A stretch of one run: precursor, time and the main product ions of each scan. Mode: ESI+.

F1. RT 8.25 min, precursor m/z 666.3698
m/z | 133.0851 | 177.1123 | 124.0797 | 102.0662 | 146.0932 | 221.1382 | 155.0984 | 168.1062 | 117.0906 | 144.0759
abundance | 100 | 65 | 53 | 37 | 35 | 27 | 23 | 20 | 20 | 16

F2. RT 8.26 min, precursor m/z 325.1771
m/z | 325.1805 | 120.0797 | 117.0689 | 166.0859 | 198.2199 | 121.0829 | 261.1831 | 309.9767 | 118.0718 | 168.9158
abundance | 100 | 70 | 30 | 16 | 10 | 8 | 5 | 5 | 4 | 4

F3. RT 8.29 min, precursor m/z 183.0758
m/z | 155.0845 | 128.0615 | 153.0698 | 165.0697 | 115.0536 | 154.0765 | 155.0603 | 152.0608 | 129.0679 | 127.0537
abundance | 100 | 78 | 76 | 75 | 71 | 40 | 34 | 33 | 31 | 27

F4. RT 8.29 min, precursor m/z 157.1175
m/z | 153.0686 | 128.0615 | 155.0845 | 115.0535 | 155.0611 | 129.0681 | 127.0535 | 154.0754 | 152.0607 | 126.0458
abundance | 100 | 90 | 81 | 69 | 58 | 56 | 50 | 36 | 29 | 26

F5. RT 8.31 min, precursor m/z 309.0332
m/z | 116.0158 | 136.9739 | 270.1481 | 155.0889 | 129.0694 | 135.0900 | 162.0225 | 121.1020 | 206.1000 | 106.0636
abundance | 100 | 79 | 56 | 35 | 31 | 24 | 23 | 22 | 20 | 20

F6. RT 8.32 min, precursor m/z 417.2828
m/z | 149.0231 | 417.2871 | 155.0859 | 129.0662 | 158.0919 | 102.0667 | 269.0851 | 350.1018 | 105.0706 | 150.9805
abundance | 100 | 23 | 18 | 13 | 12 | 12 | 10 | 10 | 9 | 9

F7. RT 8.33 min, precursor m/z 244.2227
m/z | 198.2209 | 154.0717 | 165.0695 | 105.0683 | 120.0797 | 107.0475 | 153.0675 | 98.0589 | 212.0827 | 135.0430
abundance | 100 | 98 | 90 | 79 | 77 | 76 | 69 | 67 | 60 | 48

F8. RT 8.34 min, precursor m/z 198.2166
m/z | 115.0533 | 155.0848 | 128.0613 | 153.0691 | 129.0689 | 117.0689 | 154.0764 | 155.0600 | 165.0701 | 127.0531
abundance | 100 | 90 | 71 | 57 | 47 | 38 | 28 | 27 | 24 | 21

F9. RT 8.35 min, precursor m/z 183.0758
m/z | 165.0698 | 153.0693 | 115.0535 | 155.0848 | 128.0611 | 129.0688 | 152.0616 | 154.0760 | 155.0598 | 127.0532
abundance | 100 | 88 | 86 | 84 | 73 | 48 | 38 | 38 | 32 | 26

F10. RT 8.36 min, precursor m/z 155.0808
m/z | 128.0611 | 153.0691 | 115.0533 | 155.0844 | 152.0613 | 127.0534 | 129.0687 | 126.0463 | 151.0536 | 130.0722
abundance | 100 | 90 | 69 | 59 | 52 | 41 | 39 | 11 | 9 | 7

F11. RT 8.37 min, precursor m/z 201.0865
m/z | 155.0849 | 115.0533 | 128.0612 | 153.0693 | 129.0686 | 117.0687 | 154.0765 | 155.0597 | 165.0700 | 143.0850
abundance | 100 | 95 | 84 | 52 | 47 | 41 | 28 | 27 | 26 | 22

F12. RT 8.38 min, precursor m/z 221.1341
m/z | 191.0853 | 192.0924 | 141.0699 | 165.0704 | 190.0790 | 146.0541 | 146.9935 | 129.0685 | 134.9564 | 134.9812
abundance | 100 | 32 | 23 | 22 | 18 | 14 | 13 | 13 | 13 | 12

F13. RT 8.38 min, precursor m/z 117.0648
m/z | 117.0687 | 115.0528 | 107.0718
abundance | 100 | 81 | 9

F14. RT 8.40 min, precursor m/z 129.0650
m/z | 129.0677 | 102.0435 | 127.0527 | 115.0532 | 103.0545 | 105.0697 | 126.0428 | 105.0457 | 116.0595
abundance | 100 | 87 | 85 | 40 | 32 | 26 | 21 | 17 | 8

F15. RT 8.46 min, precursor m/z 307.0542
m/z | 135.0910 | 118.0648 | 270.1470 | 106.0646 | 136.9744 | 199.1824 | 155.0858 | 116.0153 | 203.1551 | 227.1738
abundance | 100 | 30 | 23 | 18 | 18 | 17 | 15 | 12 | 10 | 9

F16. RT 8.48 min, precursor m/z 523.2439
m/z | 133.0854 | 102.0660 | 124.0797 | 177.1113 | 146.0923 | 144.0762 | 166.0907 | 168.1062 | 155.0994 | 210.1168
abundance | 100 | 98 | 49 | 40 | 20 | 19 | 12 | 11 | 9 | 8

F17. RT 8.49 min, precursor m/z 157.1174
m/z | 128.0608 | 155.0826 | 115.0536 | 155.0600 | 129.0668 | 127.0529 | 152.0631 | 122.0265 | 153.0700 | 105.0435
abundance | 100 | 89 | 84 | 62 | 40 | 36 | 35 | 26 | 22 | 22

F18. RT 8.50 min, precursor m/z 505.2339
m/z | 102.0663 | 133.0855 | 124.0798 | 177.1123 | 144.0763 | 146.0924 | 155.0972 | 188.1017 | 135.0912 | 99.0780
abundance | 100 | 86 | 52 | 23 | 19 | 16 | 15 | 11 | 10 | 8

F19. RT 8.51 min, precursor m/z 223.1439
m/z | 191.0850 | 164.0120 | 134.9543 | 158.0134 | 155.0034 | 193.0949 | 162.9482 | 192.0933 | 165.0704 | 135.0067
abundance | 100 | 52 | 47 | 45 | 38 | 34 | 33 | 30 | 29 | 28

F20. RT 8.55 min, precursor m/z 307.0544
m/z | 135.0902 | 118.0647 | 136.9765 | 290.2079 | 152.9433 | 209.1225 | 230.0636 | 128.0620 | 95.0836 | 199.1803
abundance | 100 | 19 | 18 | 18 | 18 | 17 | 17 | 13 | 13 | 12

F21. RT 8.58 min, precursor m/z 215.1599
m/z | 191.0869 | 98.0585 | 115.0542 | 134.9557 | 97.0635 | 138.1237 | 192.0940 | 202.0775 | 179.0822 | 165.0261
abundance | 100 | 51 | 44 | 37 | 28 | 27 | 23 | 23 | 22 | 21

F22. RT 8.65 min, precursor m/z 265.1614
m/z | 95.0841 | 224.2374 | 192.0928 | 134.9543 | 191.0840 | 152.0695 | 97.9679 | 128.0417 | 133.0096 | 113.9634
abundance | 100 | 62 | 49 | 48 | 47 | 34 | 31 | 29 | 28 | 28

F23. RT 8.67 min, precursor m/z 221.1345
m/z | 191.0858 | 192.0929 | 118.9238 | 97.9669 | 126.9825 | 134.9550 | 130.9982 | 126.9669 | 95.0853 | 107.0468
abundance | 100 | 43 | 32 | 31 | 31 | 26 | 25 | 24 | 22 | 22

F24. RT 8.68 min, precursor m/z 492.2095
m/z | 102.0666 | 133.0852 | 492.2137 | 124.0789 | 282.1102 | 233.0910 | 187.1669 | 119.0849 | 437.3199 | 185.1321
abundance | 100 | 95 | 70 | 53 | 53 | 48 | 23 | 22 | 22 | 21

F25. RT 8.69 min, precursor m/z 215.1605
m/z | 191.0851 | 98.0597 | 102.9503 | 192.0915 | 134.9567 | 142.0406 | 110.0577 | 132.0767 | 165.0727 | 126.0871
abundance | 100 | 56 | 37 | 33 | 29 | 23 | 22 | 20 | 20 | 20

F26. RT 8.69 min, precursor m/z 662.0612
m/z | 133.0850 | 102.0663 | 146.0928 | 124.0799 | 177.1121 | 144.0757 | 166.0899 | 155.0986 | 117.0901 | 359.1347
abundance | 100 | 56 | 44 | 37 | 28 | 24 | 21 | 18 | 17 | 16

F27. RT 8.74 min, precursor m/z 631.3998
m/z | 133.0853 | 102.0662 | 124.0798 | 177.1121 | 146.0933 | 144.0769 | 166.0896 | 117.0898 | 155.0986 | 327.1961
abundance | 100 | 58 | 54 | 49 | 29 | 20 | 18 | 18 | 14 | 11

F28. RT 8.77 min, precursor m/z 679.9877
m/z | 102.0664 | 133.0853 | 124.0798 | 679.9904 | 177.1117 | 168.1075 | 146.0941 | 144.0761 | 115.0743 | 111.0710
abundance | 100 | 96 | 84 | 69 | 52 | 44 | 35 | 34 | 31 | 26

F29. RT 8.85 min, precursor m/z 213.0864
m/z | 107.0482 | 165.0698 | 135.0430 | 152.0613 | 103.0528 | 167.0854 | 166.0768 | 176.0616 | 151.0538 | 177.0687
abundance | 100 | 67 | 53 | 44 | 22 | 22 | 17 | 16 | 16 | 15

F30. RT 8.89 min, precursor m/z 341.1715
m/z | 341.1754 | 134.9545 | 266.0627 | 315.0472 | 136.0221 | 287.0569 | 301.0714 | 272.0280 | 150.9478 | 244.0375
abundance | 100 | 50 | 40 | 38 | 33 | 26 | 24 | 18 | 17 | 16

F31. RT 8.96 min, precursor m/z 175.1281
m/z | 101.0018 | 128.0618 | 117.0696 | 148.0645 | 115.0540 | 129.0682 | 158.0979 | 150.0431 | 95.0587 | 103.0525
abundance | 100 | 57 | 32 | 30 | 28 | 28 | 21 | 19 | 18 | 18

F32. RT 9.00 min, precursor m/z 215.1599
m/z | 191.0861 | 192.0933 | 165.0713 | 152.0628 | 107.0489 | 98.0585 | 115.0523 | 99.0592 | 147.9969 | 196.0848
abundance | 100 | 86 | 61 | 54 | 51 | 50 | 45 | 39 | 37 | 34

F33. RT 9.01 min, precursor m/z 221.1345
m/z | 191.0841 | 192.0930 | 189.0699 | 165.0683 | 163.9892 | 143.0059 | 147.0173 | 129.0172 | 103.0253 | 162.9480
abundance | 100 | 34 | 18 | 17 | 17 | 15 | 15 | 14 | 13 | 12

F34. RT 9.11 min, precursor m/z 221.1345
m/z | 191.0857 | 134.9547 | 192.0927 | 165.0664 | 190.0759 | 186.0331 | 119.0026 | 121.0620 | 189.0711 | 118.0386
abundance | 100 | 72 | 43 | 33 | 29 | 22 | 22 | 20 | 20 | 18

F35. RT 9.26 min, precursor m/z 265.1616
m/z | 213.0910 | 135.0432 | 107.0482 | 152.0616 | 167.0852 | 165.0706 | 103.0528 | 195.0806 | 177.0693 | 123.0430
abundance | 100 | 72 | 53 | 25 | 22 | 17 | 17 | 14 | 11 | 9

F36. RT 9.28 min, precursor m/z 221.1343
m/z | 191.0847 | 118.9455 | 103.9229 | 134.9567 | 192.0892 | 117.0692 | 120.0408 | 205.1016 | 162.9485 | 190.0724
abundance | 100 | 48 | 42 | 41 | 22 | 18 | 18 | 18 | 17 | 17

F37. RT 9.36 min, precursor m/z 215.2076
m/z | 191.0858 | 189.0711 | 192.0942 | 98.0602 | 134.9561 | 135.0526 | 182.0672 | 129.0674 | 117.0675 | 152.0615
abundance | 100 | 64 | 54 | 46 | 45 | 29 | 29 | 25 | 23 | 23

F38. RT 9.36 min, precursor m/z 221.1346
m/z | 191.0842 | 134.9556 | 192.0906 | 190.0754 | 202.0744 | 165.0703 | 134.9788 | 189.1815 | 101.9501 | 115.0098
abundance | 100 | 63 | 30 | 21 | 21 | 17 | 17 | 16 | 15 | 15

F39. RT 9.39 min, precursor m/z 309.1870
m/z | 136.9738 | 119.9576 | 130.0753 | 243.0464 | 117.0204 | 168.9166 | 123.1150 | 131.0029 | 214.9916 | 273.1843
abundance | 100 | 31 | 29 | 20 | 19 | 17 | 17 | 16 | 16 | 16

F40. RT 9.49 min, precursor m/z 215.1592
m/z | 191.0858 | 142.0411 | 192.0940 | 98.0600 | 115.0541 | 183.1486 | 130.0730 | 123.0408 | 121.9103 | 114.0891
abundance | 100 | 60 | 52 | 37 | 30 | 26 | 25 | 24 | 23 | 22

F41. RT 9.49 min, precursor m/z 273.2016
m/z | 105.0329 | 123.0437 | 105.0684 | 143.0847 | 215.1079 | 131.0846 | 149.0597 | 173.0592 | 197.1268 | 206.0921
abundance | 100 | 88 | 67 | 49 | 45 | 39 | 34 | 33 | 33 | 33

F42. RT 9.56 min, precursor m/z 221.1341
m/z | 191.0854 | 190.0787 | 192.0928 | 134.9551 | 189.0694 | 95.0827 | 101.9493 | 128.0503 | 102.9124 | 165.0232
abundance | 100 | 35 | 32 | 29 | 20 | 17 | 16 | 16 | 15 | 14

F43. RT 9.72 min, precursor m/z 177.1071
m/z | 101.0011 | 117.0694 | 128.0612 | 115.0550 | 103.0530 | 136.1146 | 165.0682 | 134.9631 | 155.0600 | 109.0961
abundance | 100 | 62 | 60 | 56 | 44 | 27 | 24 | 24 | 24 | 21

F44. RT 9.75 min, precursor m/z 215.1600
m/z | 191.0851 | 115.0528 | 192.0969 | 98.0603 | 128.0611 | 158.9527 | 117.0696 | 189.0704 | 118.0667 | 131.0443
abundance | 100 | 67 | 41 | 38 | 38 | 30 | 28 | 28 | 27 | 24

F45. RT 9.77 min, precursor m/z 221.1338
m/z | 191.0840 | 134.9584 | 157.0623 | 189.0702 | 150.9506 | 192.0926 | 189.1871 | 204.0917 | 165.0691 | 162.9455
abundance | 100 | 37 | 30 | 27 | 21 | 21 | 17 | 17 | 16 | 15

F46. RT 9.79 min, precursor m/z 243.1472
m/z | 120.0790 | 98.0590 | 95.0824 | 154.0732 | 123.0077 | 153.8930 | 183.0775 | 131.0481 | 103.0515 | 99.0610
abundance | 100 | 49 | 40 | 33 | 25 | 23 | 20 | 18 | 18 | 17

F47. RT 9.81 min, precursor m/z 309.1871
m/z | 229.2267 | 172.2048 | 230.2301 | 136.9729 | 122.0699 | 196.0764 | 173.2104 | 116.0129 | 152.9443 | 156.8918
abundance | 100 | 18 | 12 | 11 | 3 | 3 | 3 | 3 | 3 | 3

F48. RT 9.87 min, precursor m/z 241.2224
m/z | 165.0699 | 184.2059 | 105.0685 | 162.9746 | 118.9196 | 123.0044 | 120.0799 | 138.9606 | 136.9306 | 203.0852
abundance | 100 | 31 | 28 | 22 | 19 | 15 | 13 | 13 | 10 | 10

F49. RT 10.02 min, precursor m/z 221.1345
m/z | 191.0850 | 134.9547 | 191.1066 | 192.0946 | 103.0041 | 189.0690 | 137.9668 | 191.0046 | 203.0801 | 164.0543
abundance | 100 | 49 | 29 | 22 | 19 | 12 | 12 | 12 | 12 | 11

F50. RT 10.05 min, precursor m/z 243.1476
m/z | 154.0737 | 105.0691 | 98.0572 | 165.0710 | 120.0794 | 162.9701 | 153.8936 | 162.0332 | 192.0874 | 195.0793
abundance | 100 | 36 | 31 | 24 | 24 | 21 | 20 | 18 | 17 | 17

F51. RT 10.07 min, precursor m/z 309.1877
m/z | 281.1278 | 266.1046 | 251.0814 | 282.1310 | 136.9737 | 267.1078 | 142.9380 | 294.0982 | 283.1376 | 293.0894
abundance | 100 | 60 | 21 | 16 | 12 | 9 | 9 | 7 | 5 | 5

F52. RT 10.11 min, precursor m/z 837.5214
m/z | 133.0850 | 356.2173 | 102.0661 | 177.1119 | 455.2858 | 117.0896 | 166.0891 | 124.0805 | 144.0764 | 243.1332
abundance | 100 | 71 | 64 | 59 | 59 | 45 | 35 | 30 | 29 | 27

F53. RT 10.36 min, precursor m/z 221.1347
m/z | 191.0861 | 134.9567 | 192.0942 | 178.0769 | 190.0775 | 204.0912 | 162.9487 | 123.9379 | 146.0610 | 102.9306
abundance | 100 | 44 | 34 | 32 | 31 | 24 | 23 | 21 | 20 | 19

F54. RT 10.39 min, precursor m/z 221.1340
m/z | 191.0844 | 190.0790 | 96.9360 | 134.9556 | 115.0517 | 192.0943 | 117.0658 | 135.1184 | 144.1426 | 164.9419
abundance | 100 | 41 | 33 | 31 | 26 | 24 | 23 | 19 | 18 | 16

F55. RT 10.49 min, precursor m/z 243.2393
m/z | 186.2200 | 243.2430 | 154.0746 | 120.0806 | 105.0693 | 217.1318 | 103.0535 | 148.9584 | 107.0841 | 130.0621
abundance | 100 | 88 | 23 | 23 | 14 | 11 | 10 | 10 | 9 | 9

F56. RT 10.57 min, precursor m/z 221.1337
m/z | 191.0842 | 192.0927 | 193.0942 | 190.0777 | 134.9552 | 151.9128 | 105.0313 | 119.0165 | 141.9952 | 178.9848
abundance | 100 | 30 | 28 | 26 | 24 | 16 | 15 | 14 | 14 | 14

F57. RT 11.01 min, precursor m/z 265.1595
m/z | 117.0687 | 212.2393 | 131.0842 | 192.0937 | 118.0715 | 116.0562 | 132.0895 | 157.0950 | 143.0858 | 95.0823
abundance | 100 | 80 | 63 | 46 | 29 | 27 | 27 | 16 | 16 | 14

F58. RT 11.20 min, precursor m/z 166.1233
m/z | 121.0742 | 105.0562 | 117.0546 | 100.9278 | 104.0582 | 99.0109 | 97.9900 | 107.9813 | 104.9785 | 149.0438
abundance | 100 | 40 | 40 | 36 | 36 | 34 | 31 | 29 | 26 | 23

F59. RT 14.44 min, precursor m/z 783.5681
m/z | 393.2969 | 413.2658 | 394.3001 | 414.2696 | 301.1414 | 395.3029 | 117.0902 | 133.0856 | 166.0904 | 144.0760
abundance | 100 | 53 | 22 | 13 | 5 | 3 | 3 | 2 | 2 | 2

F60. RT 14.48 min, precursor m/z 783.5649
m/z | 393.2973 | 413.2655 | 394.3013 | 414.2686 | 133.0856 | 144.0766 | 177.1111 | 117.0896 | 166.0899 | 301.1418
abundance | 100 | 53 | 20 | 16 | 9 | 7 | 6 | 6 | 5 | 4

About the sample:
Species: Photorhabdus or Xenorhabdus
Instrument: impact
Preparation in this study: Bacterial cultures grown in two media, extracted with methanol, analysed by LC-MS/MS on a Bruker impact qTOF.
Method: Bruker impact qTOF LC-MS/MS
Extract: methanol
Material: bacterial culture extract
Project: PhotoXeno Thai screen
